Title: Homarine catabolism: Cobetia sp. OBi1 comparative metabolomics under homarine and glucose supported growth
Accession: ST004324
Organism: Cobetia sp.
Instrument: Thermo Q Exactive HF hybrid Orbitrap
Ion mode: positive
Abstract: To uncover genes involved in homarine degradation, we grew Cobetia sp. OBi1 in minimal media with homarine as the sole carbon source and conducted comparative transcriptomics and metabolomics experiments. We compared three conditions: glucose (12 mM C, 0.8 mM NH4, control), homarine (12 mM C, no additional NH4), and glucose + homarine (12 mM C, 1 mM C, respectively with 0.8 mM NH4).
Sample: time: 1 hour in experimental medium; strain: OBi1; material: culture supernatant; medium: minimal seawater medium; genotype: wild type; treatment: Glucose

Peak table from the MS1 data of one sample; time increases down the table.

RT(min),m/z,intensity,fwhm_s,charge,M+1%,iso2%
11.77,274.932,3.1e4,35,-,-,-
11.79,262.140,6.5e4,14,-,-,-
11.79,323.057,2.6e4,20,-,-,-
11.79,475.894,2.6e4,62,-,-,-
11.79,383.134,1.7e4,6,-,-,-
11.81,412.890,2.6e4,55,-,-,-
11.81,142.004,2.5e4,98,-,-,-
11.81,318.939,2.0e4,24,-,-,-
11.82,391.961,9.7e4,88,1,26,-
11.82,195.013,5.4e4,14,-,-,-
11.84,224.015,1.8e4,12,-,-,-
11.85,190.057,3.2e4,14,-,-,-
11.87,216.995,1.2e5,16,-,-,-
11.87,189.005,5.0e4,16,-,-,-
11.87,227.082,2.9e4,14,-,-,-
11.87,134.081,2.3e4,33,-,-,-
11.88,167.023,1.4e5,15,-,-,-
11.88,127.025,1.2e5,15,-,-,-
11.88,286.096,8.4e4,29,-,-,-
11.88,202.033,3.2e4,17,-,-,-
11.88,172.025,3.0e4,20,-,-,-
11.88,232.969,2.6e4,13,-,-,-
11.88,314.147,1.8e4,25,-,-,-
11.90,201.033,8.0e4,16,-,-,-
11.90,469.939,6.2e4,81,1,32,-
11.90,243.060,4.2e4,13,-,-,-
11.90,411.989,3.1e4,158,-,-,-
11.90,130.061,2.1e4,44,-,-,-
11.90,277.054,1.8e4,23,-,-,-
11.90,375.157,1.8e4,15,-,-,-
11.91,247.129,2.9e4,9,-,-,-
11.91,226.048,2.0e4,15,-,-,-
11.91,122.547,1.8e4,24,-,-,-
11.91,221.017,1.7e4,26,-,-,-
11.95,275.135,2.5e4,10,-,-,-
11.95,151.098,1.8e4,37,-,-,-
11.96,230.085,2.1e4,55,-,-,-
11.96,233.124,2.1e4,11,-,-,-
11.99,144.102,2.3e4,45,-,-,-
11.99,213.160,2.1e4,141,-,-,-
